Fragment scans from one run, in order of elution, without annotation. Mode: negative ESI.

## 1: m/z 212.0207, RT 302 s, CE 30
- very strong, over 50%: 148.1116
- strong, 15 to 50%: 92.0490; 136.0422; 140.9999; 146.0959; 156.0109
- medium, 4 to 15%: 134.0268

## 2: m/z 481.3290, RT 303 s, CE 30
- very strong, over 50%: 80.2276; 159.8600; 347.4359; 391.2347
- strong, 15 to 50%: 118.7464; 128.6646; 203.6981; 223.1898

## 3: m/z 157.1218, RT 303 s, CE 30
- very strong, over 50%: 113.9247; 157.1219
- strong, 15 to 50%: 98.9375
- medium, 4 to 15%: 93.0525; 96.9746; 113.0954
- weak, up to 4%: 75.0074; 114.9322

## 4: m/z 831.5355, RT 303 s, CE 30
- very strong, over 50%: 269.2477
- strong, 15 to 50%: 749.5320
- medium, 4 to 15%: 152.9945; 197.2323

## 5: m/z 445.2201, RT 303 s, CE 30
- very strong, over 50%: 313.2563; 331.2658
- strong, 15 to 50%: 415.3078
- medium, 4 to 15%: 81.0874; 108.1419; 180.9182; 295.2467

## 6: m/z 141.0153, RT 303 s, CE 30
- very strong, over 50%: 71.3940; 96.5915; 141.0190

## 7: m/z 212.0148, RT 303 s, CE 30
- very strong, over 50%: 148.1116
- strong, 15 to 50%: 92.0490; 136.0425; 140.9999; 146.0959; 156.0110
- medium, 4 to 15%: 134.0268; 212.0144

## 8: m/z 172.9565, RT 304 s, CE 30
- very strong, over 50%: 154.9458
- strong, 15 to 50%: 172.9564

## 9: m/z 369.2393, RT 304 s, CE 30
- very strong, over 50%: 114.9707; 126.1314; 128.0503; 289.7036; 312.0184

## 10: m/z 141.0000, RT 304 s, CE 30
- very strong, over 50%: 89.0074; 122.4693; 131.5142; 134.8511

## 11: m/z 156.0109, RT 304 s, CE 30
- very strong, over 50%: 156.0110
- strong, 15 to 50%: 92.0490
- weak, up to 4%: 78.9717; 79.9795

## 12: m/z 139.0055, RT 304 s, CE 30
- very strong, over 50%: 96.9585
- strong, 15 to 50%: 139.0052
- weak, up to 4%: 117.0574

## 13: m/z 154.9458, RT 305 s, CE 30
- very strong, over 50%: 154.9458
- weak, up to 4%: 74.7181; 89.6559; 99.7623; 106.1140; 109.2247; 110.8206; 117.7495

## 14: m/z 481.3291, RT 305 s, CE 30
- very strong, over 50%: 198.0123
- strong, 15 to 50%: 156.0059; 304.2127; 391.2356; 396.0431; 429.4077

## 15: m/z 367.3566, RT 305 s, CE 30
- very strong, over 50%: 367.3568

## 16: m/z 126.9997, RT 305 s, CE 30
- very strong, over 50%: 76.9201; 77.0419; 124.1507

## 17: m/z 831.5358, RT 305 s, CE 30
- very strong, over 50%: 269.2477
- strong, 15 to 50%: 749.5319
- medium, 4 to 15%: 152.9941

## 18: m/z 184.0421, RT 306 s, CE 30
- very strong, over 50%: 184.0421
- medium, 4 to 15%: 166.0310
- weak, up to 4%: 76.9684; 94.9792; 126.1156

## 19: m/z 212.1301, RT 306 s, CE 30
- very strong, over 50%: 148.1116
- strong, 15 to 50%: 92.0489; 136.0420; 141.0000; 146.0959; 156.0109
- medium, 4 to 15%: 93.0329; 134.0267

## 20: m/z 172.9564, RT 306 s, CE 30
- very strong, over 50%: 154.9458
- strong, 15 to 50%: 172.9565

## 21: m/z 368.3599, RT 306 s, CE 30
- very strong, over 50%: 368.3601
- weak, up to 4%: 92.0875

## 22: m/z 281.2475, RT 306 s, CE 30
- very strong, over 50%: 281.2476
- weak, up to 4%: 281.0669; 281.1058

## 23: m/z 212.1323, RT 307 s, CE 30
- very strong, over 50%: 148.1116
- strong, 15 to 50%: 92.0490; 136.0422; 140.9999; 146.0959; 156.0107
- medium, 4 to 15%: 212.1317

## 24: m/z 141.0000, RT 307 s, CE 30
- very strong, over 50%: 75.0668; 79.0253; 83.8829; 96.8652; 98.1128; 99.0457; 105.8884; 106.0700; 108.0084; 116.9914

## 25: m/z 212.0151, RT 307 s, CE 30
- very strong, over 50%: 148.1116
- strong, 15 to 50%: 92.0490; 136.0422; 140.9997; 146.0958; 156.0108

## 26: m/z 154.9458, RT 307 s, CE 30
- very strong, over 50%: 154.9458
- weak, up to 4%: 91.8408; 106.7037; 109.2853; 141.4494; 141.6991

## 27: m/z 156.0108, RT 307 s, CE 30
- very strong, over 50%: 156.0109
- strong, 15 to 50%: 92.0490
- weak, up to 4%: 78.9719; 79.9794

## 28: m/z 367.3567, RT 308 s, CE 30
- very strong, over 50%: 367.3566
- weak, up to 4%: 91.8366

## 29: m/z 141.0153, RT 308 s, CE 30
- very strong, over 50%: 73.3834; 78.9726; 96.3072; 106.2135; 129.0567

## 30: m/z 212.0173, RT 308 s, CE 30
- very strong, over 50%: 148.1116
- strong, 15 to 50%: 92.0490; 136.0421; 141.0000; 146.0959; 156.0108
- medium, 4 to 15%: 134.0266

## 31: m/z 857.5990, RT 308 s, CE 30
- very strong, over 50%: 141.0154
- strong, 15 to 50%: 701.5563
- medium, 4 to 15%: 78.9575; 168.0419

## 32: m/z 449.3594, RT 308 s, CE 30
- very strong, over 50%: 367.3567
- strong, 15 to 50%: 449.3580

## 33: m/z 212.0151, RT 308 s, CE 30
- very strong, over 50%: 148.1115
- strong, 15 to 50%: 92.0490; 136.0421; 140.9999; 146.0959; 156.0110
- medium, 4 to 15%: 134.0265; 212.0117

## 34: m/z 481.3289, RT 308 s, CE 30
- very strong, over 50%: 391.2321
- strong, 15 to 50%: 343.0141; 474.5150

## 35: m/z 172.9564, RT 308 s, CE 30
- very strong, over 50%: 154.9458
- strong, 15 to 50%: 172.9565

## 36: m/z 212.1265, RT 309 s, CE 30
- very strong, over 50%: 148.1117
- strong, 15 to 50%: 92.0489; 136.0423; 140.9998; 146.0959; 156.0110
- medium, 4 to 15%: 134.0267

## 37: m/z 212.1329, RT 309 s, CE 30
- very strong, over 50%: 146.0960; 148.1116
- strong, 15 to 50%: 92.0489; 136.0422; 140.9999; 156.0109
- medium, 4 to 15%: 134.0264; 212.1360

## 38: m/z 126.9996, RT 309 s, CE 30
- very strong, over 50%: 79.9931; 101.8030; 110.0299

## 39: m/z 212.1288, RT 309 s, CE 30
- very strong, over 50%: 148.1116
- strong, 15 to 50%: 92.0489; 136.0421; 140.9999; 146.0960; 156.0108
- medium, 4 to 15%: 134.0266

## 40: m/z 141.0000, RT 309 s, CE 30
- very strong, over 50%: 81.8836; 95.1899; 114.9142

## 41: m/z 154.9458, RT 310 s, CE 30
- very strong, over 50%: 154.9458
- weak, up to 4%: 72.9917; 76.9696; 113.0946

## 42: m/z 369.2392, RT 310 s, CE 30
- very strong, over 50%: 304.2102
- strong, 15 to 50%: 163.0390; 191.7684; 366.8351

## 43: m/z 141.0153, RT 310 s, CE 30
- very strong, over 50%: 70.0475; 79.1093; 80.9681; 82.9029; 84.0812; 97.1092; 105.0599; 128.1561; 133.8744; 138.8523

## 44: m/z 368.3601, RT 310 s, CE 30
- very strong, over 50%: 368.3601
- weak, up to 4%: 92.0876

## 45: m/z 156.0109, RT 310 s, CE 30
- very strong, over 50%: 92.0490; 156.0109
- weak, up to 4%: 78.9720; 79.9794

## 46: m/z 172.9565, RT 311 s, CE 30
- very strong, over 50%: 154.9458
- strong, 15 to 50%: 172.9565

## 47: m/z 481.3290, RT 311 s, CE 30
- very strong, over 50%: 99.9677; 174.9186; 201.1000; 391.2362
- strong, 15 to 50%: 101.0990

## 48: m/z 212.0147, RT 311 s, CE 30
- very strong, over 50%: 148.1116
- strong, 15 to 50%: 92.0490; 136.0419; 140.9999; 146.0959; 156.0110
- medium, 4 to 15%: 134.0266

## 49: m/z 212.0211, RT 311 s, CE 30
- very strong, over 50%: 148.1116
- strong, 15 to 50%: 92.0489; 136.0421; 141.0001; 146.0960; 156.0111
- medium, 4 to 15%: 134.0264

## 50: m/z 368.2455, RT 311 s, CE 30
- very strong, over 50%: 71.5131; 97.4775; 112.4376; 134.8729; 202.9535

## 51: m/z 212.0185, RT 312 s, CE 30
- very strong, over 50%: 148.1116
- strong, 15 to 50%: 92.0489; 136.0423; 140.9999; 146.0959; 156.0110

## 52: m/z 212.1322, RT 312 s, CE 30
- very strong, over 50%: 148.1116
- strong, 15 to 50%: 92.0489; 136.0420; 141.0000; 146.0959; 156.0110
- medium, 4 to 15%: 134.0266

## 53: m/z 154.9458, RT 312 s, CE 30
- very strong, over 50%: 154.9458
- weak, up to 4%: 72.9914

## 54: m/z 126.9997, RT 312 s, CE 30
- very strong, over 50%: 80.3568; 83.1695; 83.3539; 92.3075; 92.9769; 100.4263; 113.2709

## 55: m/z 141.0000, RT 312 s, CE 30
- very strong, over 50%: 80.9463; 89.9384; 99.6942; 137.8559

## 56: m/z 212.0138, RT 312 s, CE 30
- very strong, over 50%: 148.1117
- strong, 15 to 50%: 92.0490; 136.0422; 140.9998; 146.0959; 156.0110
- medium, 4 to 15%: 134.0266; 212.0121

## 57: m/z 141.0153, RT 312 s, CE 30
- very strong, over 50%: 85.9619; 92.3438

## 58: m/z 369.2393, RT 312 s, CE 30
- very strong, over 50%: 90.1238; 140.0188; 148.8711; 248.2106; 264.3211

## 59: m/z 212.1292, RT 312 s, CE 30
- very strong, over 50%: 146.0960; 148.1116
- strong, 15 to 50%: 92.0490; 136.0422; 140.9998; 156.0108

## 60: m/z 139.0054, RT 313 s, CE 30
- very strong, over 50%: 96.9585
- strong, 15 to 50%: 139.0052
- weak, up to 4%: 99.5219

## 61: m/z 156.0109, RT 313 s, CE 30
- very strong, over 50%: 156.0109
- strong, 15 to 50%: 92.0490
- weak, up to 4%: 78.9717; 79.9797

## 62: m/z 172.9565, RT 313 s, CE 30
- very strong, over 50%: 154.9458
- strong, 15 to 50%: 172.9565

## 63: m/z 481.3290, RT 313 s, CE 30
- very strong, over 50%: 197.2446
- strong, 15 to 50%: 121.0781; 304.2003; 344.2802; 391.2318

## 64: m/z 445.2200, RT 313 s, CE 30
- very strong, over 50%: 313.2551; 331.2659
- strong, 15 to 50%: 191.0548; 415.3088
- medium, 4 to 15%: 204.8386; 215.8057; 290.8195; 295.2448; 368.2032; 418.2258

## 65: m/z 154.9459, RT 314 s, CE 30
- very strong, over 50%: 154.9459
- weak, up to 4%: 72.9915; 131.1332

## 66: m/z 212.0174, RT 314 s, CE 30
- very strong, over 50%: 146.0960; 148.1116
- strong, 15 to 50%: 92.0490; 136.0420; 140.9999; 156.0110
- medium, 4 to 15%: 134.0267

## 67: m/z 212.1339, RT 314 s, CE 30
- very strong, over 50%: 148.1116
- strong, 15 to 50%: 92.0490; 136.0419; 140.9998; 146.0960; 156.0110
- medium, 4 to 15%: 134.0264; 212.1377

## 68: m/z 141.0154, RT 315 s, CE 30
- very strong, over 50%: 82.9886; 131.5681

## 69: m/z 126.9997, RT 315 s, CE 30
- very strong, over 50%: 126.9037

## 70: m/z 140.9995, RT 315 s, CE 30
- very strong, over 50%: 115.3373; 134.9065

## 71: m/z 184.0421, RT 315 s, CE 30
- very strong, over 50%: 184.0422
- medium, 4 to 15%: 76.9683; 166.0311
- weak, up to 4%: 79.0894; 94.9792; 113.0010; 182.0263

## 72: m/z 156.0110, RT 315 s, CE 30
- very strong, over 50%: 156.0110
- strong, 15 to 50%: 92.0490
- weak, up to 4%: 78.9721; 79.9795

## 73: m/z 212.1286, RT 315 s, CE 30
- very strong, over 50%: 148.1116
- strong, 15 to 50%: 92.0490; 136.0421; 140.9999; 146.0959; 156.0110
- medium, 4 to 15%: 134.0265

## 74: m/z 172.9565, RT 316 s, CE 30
- very strong, over 50%: 154.9458
- strong, 15 to 50%: 172.9565

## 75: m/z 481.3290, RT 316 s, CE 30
- very strong, over 50%: 304.1872; 304.2276; 391.2345
- strong, 15 to 50%: 113.9306; 188.1292; 287.8045

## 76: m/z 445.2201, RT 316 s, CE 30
- very strong, over 50%: 313.2545; 331.2665
- strong, 15 to 50%: 191.0546
- medium, 4 to 15%: 164.0391; 210.9075; 266.8925; 307.8025; 340.2010; 405.6954; 409.2435

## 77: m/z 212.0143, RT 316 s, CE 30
- very strong, over 50%: 148.1116
- strong, 15 to 50%: 92.0490; 136.0423; 140.9998; 146.0959; 156.0108
- medium, 4 to 15%: 134.0262

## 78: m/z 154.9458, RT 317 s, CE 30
- very strong, over 50%: 154.9458
- weak, up to 4%: 72.9913

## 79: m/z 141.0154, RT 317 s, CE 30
- very strong, over 50%: 72.0027; 84.0718; 96.0986; 99.1075; 103.1262; 109.0153; 113.0356; 120.1285; 123.9235; 136.0980

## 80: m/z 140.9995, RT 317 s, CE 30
- very strong, over 50%: 75.3216; 98.5374

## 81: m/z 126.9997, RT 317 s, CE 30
- very strong, over 50%: 85.0874; 92.3573

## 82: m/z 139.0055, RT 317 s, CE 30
- very strong, over 50%: 96.9585
- strong, 15 to 50%: 139.0058
- weak, up to 4%: 133.3516

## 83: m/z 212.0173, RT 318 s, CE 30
- very strong, over 50%: 146.0959; 148.1116
- strong, 15 to 50%: 92.0490; 136.0422; 140.9999; 156.0110
- medium, 4 to 15%: 134.0266

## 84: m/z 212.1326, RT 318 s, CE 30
- very strong, over 50%: 148.1116
- strong, 15 to 50%: 92.0490; 136.0422; 140.9999; 146.0958; 156.0112
- medium, 4 to 15%: 134.0266; 212.1355

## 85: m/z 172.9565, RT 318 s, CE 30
- very strong, over 50%: 154.9458
- strong, 15 to 50%: 172.9564

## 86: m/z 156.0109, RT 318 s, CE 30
- very strong, over 50%: 156.0110
- strong, 15 to 50%: 92.0490
- medium, 4 to 15%: 79.9795
- weak, up to 4%: 78.9720

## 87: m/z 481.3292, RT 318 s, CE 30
- very strong, over 50%: 304.2102
- strong, 15 to 50%: 124.0714; 333.1678; 391.2346

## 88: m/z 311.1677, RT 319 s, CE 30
- very strong, over 50%: 274.8803; 311.1676
- strong, 15 to 50%: 292.8896
- weak, up to 4%: 100.0298; 202.9428

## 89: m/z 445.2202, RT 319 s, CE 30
- very strong, over 50%: 331.2672
- strong, 15 to 50%: 313.2540
- medium, 4 to 15%: 136.9872; 191.0554; 202.9456; 233.2680; 295.2471; 415.3037

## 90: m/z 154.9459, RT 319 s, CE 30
- very strong, over 50%: 154.9458
- weak, up to 4%: 72.9913

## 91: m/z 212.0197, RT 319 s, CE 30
- very strong, over 50%: 148.1116
- strong, 15 to 50%: 92.0489; 136.0422; 140.9999; 146.0959; 156.0110
- medium, 4 to 15%: 134.0268

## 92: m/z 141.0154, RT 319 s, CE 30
- very strong, over 50%: 72.5353; 77.0698; 104.8661

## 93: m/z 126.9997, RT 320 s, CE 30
- very strong, over 50%: 117.3157

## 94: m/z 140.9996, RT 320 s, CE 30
- very strong, over 50%: 80.1938

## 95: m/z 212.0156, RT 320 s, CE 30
- very strong, over 50%: 148.1116
- strong, 15 to 50%: 92.0490; 136.0423; 140.9999; 146.0961; 156.0112
- medium, 4 to 15%: 134.0266; 212.0152

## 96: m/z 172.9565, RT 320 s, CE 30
- very strong, over 50%: 154.9458
- strong, 15 to 50%: 172.9564

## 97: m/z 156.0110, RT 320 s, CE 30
- very strong, over 50%: 156.0109
- strong, 15 to 50%: 92.0490
- weak, up to 4%: 78.9719; 79.9796

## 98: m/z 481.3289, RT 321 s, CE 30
- very strong, over 50%: 74.8823; 83.0487
- strong, 15 to 50%: 250.2194; 305.0537

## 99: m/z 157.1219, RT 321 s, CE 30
- very strong, over 50%: 113.9246; 157.1218
- strong, 15 to 50%: 98.9373
- medium, 4 to 15%: 75.0072; 93.0524; 96.9749
- weak, up to 4%: 113.0957

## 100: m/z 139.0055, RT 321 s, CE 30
- very strong, over 50%: 96.9586
- strong, 15 to 50%: 139.0052
- medium, 4 to 15%: 109.1896

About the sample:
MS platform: Thermo Q Exactive Plus Orbitrap
Run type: pooled QC
Method: CSH, negative mode
Sample: material: Jejunum
Title: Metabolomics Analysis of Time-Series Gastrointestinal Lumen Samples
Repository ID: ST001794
